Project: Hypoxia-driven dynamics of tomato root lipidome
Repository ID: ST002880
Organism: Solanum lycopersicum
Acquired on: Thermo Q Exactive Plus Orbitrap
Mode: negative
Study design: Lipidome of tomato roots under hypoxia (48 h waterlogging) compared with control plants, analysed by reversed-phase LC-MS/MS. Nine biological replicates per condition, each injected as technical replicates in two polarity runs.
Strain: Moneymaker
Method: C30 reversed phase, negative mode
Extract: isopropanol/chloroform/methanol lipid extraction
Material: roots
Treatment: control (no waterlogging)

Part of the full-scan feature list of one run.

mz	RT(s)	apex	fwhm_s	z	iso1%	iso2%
643.4367	558	1.8e5	26	-	-	-
389.3428	558	1.3e5	14	-	-	-
116.9237	558	1.1e5	18	-	-	-
810.4236	559	2.5e5	8	1	80	27
115.9150	559	2.0e5	11	-	-	-
176.9125	559	1.9e5	6	-	-	-
829.4294	561	7.2e5	14	1	62	27
527.3312	561	1.1e5	11	1	46	-
783.4391	562	4.1e5	11	1	45	15
173.9254	562	1.8e5	130	-	-	-
505.3328	562	1.6e5	16	1	41	-
424.9844	562	1.1e5	56	-	-	-
587.3683	562	1.0e5	13	-	-	-
213.9103	564	1.8e5	78	-	-	-
633.4373	564	1.5e5	10	1	37	-
687.4421	564	1.1e5	22	1	47	-
144.9164	564	1.1e5	16	-	-	-
842.5549	564	7.9e4	14	-	-	-
160.9174	566	2.8e5	257	-	-	-
128.9273	566	2.0e5	214	-	-	-
101.9227	566	1.8e5	54	-	-	-
857.4673	566	1.0e5	8	1	56	-
903.4571	567	1.2e5	10	1	75	-
825.4679	567	1.1e5	13	-	-	-
826.4708	567	1.1e5	13	-	-	-
112.9800	569	1.4e5	24	-	-	-
116.9238	569	1.3e5	45	-	-	-
336.8557	570	1.8e5	113	-	-	-
588.4306	570	1.3e5	10	-	-	-
417.8761	570	8.8e4	34	-	-	-
303.8986	572	4.4e5	35	1	29	-
131.0602	573	2.4e5	133	-	-	-
697.4901	573	1.4e5	16	1	55	-
529.3473	573	1.1e5	14	-	-	-
553.3473	573	9.0e4	16	1	35	-
114.9327	575	8.3e5	34	-	-	-
144.9163	575	1.2e5	37	-	-	-
607.4220	577	1.9e5	14	1	34	-
115.9405	578	1.0e5	69	-	-	-
100.9245	580	6.0e5	11	-	-	-
675.3145	580	2.9e5	11	1	51	10
561.3369	580	2.2e5	14	1	34	-
157.9000	580	1.1e5	152	-	-	-
130.9277	582	4.7e5	19	-	-	-
765.4713	582	2.4e5	16	1	33	-
101.9400	582	1.7e5	43	-	-	-
629.3246	582	1.4e5	14	1	53	-
441.0470	582	1.0e5	69	-	-	-
730.5034	582	8.8e4	21	-	-	-
713.4574	583	1.1e5	21	-	-	-
144.9792	583	9.8e4	37	-	-	-
613.3838	583	9.1e4	11	1	53	-
796.5141	586	2.5e5	18	1	47	-
762.4719	586	2.2e5	8	1	37	-
541.3469	586	1.3e5	16	1	46	-
673.3903	586	1.2e5	21	1	62	-
529.2202	588	9.0e4	11	1	51	-
162.0246	590	3.4e5	29	1	15	-
437.3428	590	1.9e5	13	-	-	-
100.9245	591	5.9e5	18	-	-	-
673.4258	591	4.4e5	16	1	52	-
719.4313	591	3.1e5	14	1	34	-
833.4091	591	2.4e5	16	1	53	22
683.4744	591	2.0e5	16	1	49	-
158.9821	591	1.4e5	29	-	-	-
144.9282	591	1.2e5	18	-	-	-
623.1869	591	1.2e5	11	1	49	-
787.4196	591	1.1e5	10	-	-	-
116.8857	591	9.6e4	29	-	-	-
619.4217	593	3.9e5	16	1	56	8
543.3629	593	2.6e5	16	1	40	-
115.9152	593	1.8e5	50	-	-	-
839.4829	593	1.6e5	8	-	-	-
115.9607	593	1.3e5	14	-	-	-
159.0409	593	1.1e5	14	-	-	-
455.3103	594	3.3e5	13	1	31	-
829.4874	594	9.3e4	10	-	-	-
295.2279	596	7.9e4	51	-	-	-
117.9178	598	7.9e5	48	-	-	-
476.1759	598	2.9e5	14	1	30	-
905.4733	598	1.2e5	8	1	43	-
955.5636	598	1.0e5	13	1	79	-
859.4833	598	8.1e4	14	-	-	-
239.0594	599	2.7e5	8	-	-	-
165.0399	599	1.8e5	10	-	-	-
662.4643	599	1.6e5	11	-	-	-
112.9802	599	1.4e5	40	-	-	-
479.3103	601	6.0e5	14	1	38	-
543.3846	601	4.5e5	13	1	41	13
118.9255	601	4.1e5	8	-	-	-
840.4913	601	1.9e5	8	-	-	-
144.9167	601	1.1e5	16	-	-	-
101.9227	602	1.8e5	14	-	-	-
112.9804	602	1.4e5	27	-	-	-
639.3842	602	9.7e4	14	1	62	-
593.3786	604	4.4e5	13	1	38	-
440.0552	604	2.2e5	62	-	-	-
353.2124	604	1.8e5	112	1	24	-
633.4376	604	1.2e5	11	1	38	-
112.9462	604	1.0e5	46	-	-	-
821.5666	606	1.3e5	26	-	-	-
708.4616	607	1.2e5	13	1	28	-
683.3714	607	9.5e4	15	1	46	-
257.9083	607	8.3e4	24	-	-	-
615.3841	610	2.4e5	13	1	46	-
729.3615	610	1.1e5	21	-	-	-
671.4256	612	2.8e5	14	1	51	15
839.4987	612	2.6e5	8	-	-	-
575.3528	612	1.2e5	16	1	36	-
643.3408	614	1.1e5	14	1	39	-
717.4310	614	7.8e4	13	1	58	-
529.3471	615	8.2e5	16	1	35	4
697.4901	615	2.5e5	16	1	44	-
817.4875	615	2.5e5	10	1	56	12
109.0664	618	1.8e5	14	-	-	-
689.3303	618	9.5e4	18	1	40	-
158.9826	618	8.3e4	29	-	-	-
112.9804	620	1.3e5	27	-	-	-
109.1779	620	1.0e5	13	-	-	-
221.8784	623	1.9e5	55	-	-	-
224.8799	623	1.8e5	30	-	-	-
115.9150	623	1.6e5	18	-	-	-
157.9000	623	1.3e5	50	-	-	-
158.9675	623	1.3e5	27	-	-	-
465.3739	623	1.2e5	11	1	29	-
158.9810	623	1.2e5	11	-	-	-
144.9279	623	8.5e4	21	-	-	-
114.9327	625	8.2e5	16	-	-	-
134.8934	625	7.2e5	10	-	-	-
220.8771	625	3.3e5	19	-	-	-
219.8782	625	2.9e5	27	-	-	-
216.8792	625	2.8e5	18	-	-	-
136.8905	625	2.5e5	50	-	-	-
115.9155	625	1.8e5	22	-	-	-
336.8557	625	1.6e5	50	-	-	-
115.9604	625	1.5e5	14	-	-	-
118.9315	625	1.5e5	55	-	-	-
187.8881	625	1.5e5	24	-	-	-
156.8939	625	1.3e5	53	-	-	-
189.8882	625	9.3e4	16	-	-	-
116.9687	625	7.9e4	11	-	-	-
332.8555	625	7.8e4	13	-	-	-
550.3881	626	2.7e5	14	-	-	-
190.8876	626	1.9e5	45	-	-	-
188.8869	626	1.5e5	13	-	-	-
135.8936	626	8.7e4	32	-	-	-
621.4375	628	6.0e5	14	1	47	8
557.3783	628	1.9e5	18	1	44	-
806.4971	628	1.1e5	16	-	-	-
707.5261	630	1.9e5	8	-	-	-
160.8917	630	1.1e5	58	-	-	-
653.4576	630	9.5e4	6	-	-	-
545.3220	630	9.1e4	10	-	-	-
163.0325	631	7.5e5	19	1	14	6
548.3560	631	4.7e5	10	1	26	-
791.4955	631	4.1e5	14	1	55	16
146.9266	631	2.1e5	53	-	-	-
163.0282	631	2.0e5	13	-	-	-
645.2827	631	1.7e5	13	1	44	-
128.9273	631	1.6e5	55	-	-	-
703.3461	631	1.4e5	18	1	30	-
594.3650	631	1.4e5	8	-	-	-
545.7718	631	9.7e4	10	-	-	-
100.9245	633	5.6e5	29	-	-	-
115.9237	633	1.8e5	55	-	-	-
158.9812	633	1.4e5	43	-	-	-
158.9106	633	1.2e5	19	-	-	-
839.5769	633	9.6e4	22	-	-	-
574.4511	633	9.3e4	19	-	-	-
144.9280	633	9.0e4	29	-	-	-
117.9178	634	7.7e5	55	-	-	-
101.9227	634	1.9e5	38	-	-	-
627.3999	634	1.4e5	13	1	58	44
115.9159	634	1.4e5	8	-	-	-
114.9886	634	1.3e5	206	-	-	-
424.9841	634	1.2e5	24	-	-	-
591.4278	634	9.4e4	8	-	-	-
335.8561	634	8.2e4	48	-	-	-
481.3690	636	4.8e5	13	1	28	-
810.5294	636	2.2e5	11	1	48	-
607.3942	636	9.7e4	11	-	-	-
529.3476	638	2.1e5	14	-	-	-
789.5164	638	1.4e5	10	1	38	-
485.0416	641	5.5e5	53	-	-	-
114.9327	642	6.7e5	11	-	-	-
772.5140	642	4.1e5	14	1	50	18
256.9063	644	2.1e5	48	-	-	-
729.4719	644	1.9e5	8	1	52	-
805.4874	644	1.3e5	8	-	-	-
330.8571	644	1.0e5	50	-	-	-
142.9279	646	7.6e5	40	-	-	-
101.9323	646	7.4e5	8	-	-	-
543.3629	646	2.5e5	16	1	42	-
583.3941	646	2.2e5	21	1	36	-
115.9150	646	1.7e5	13	-	-	-
112.9805	646	1.3e5	32	-	-	-
333.8560	646	1.1e5	34	-	-	-
144.9164	646	1.1e5	35	-	-	-
557.4002	647	4.7e5	13	1	38	16
486.0438	647	2.0e5	43	-	-	-
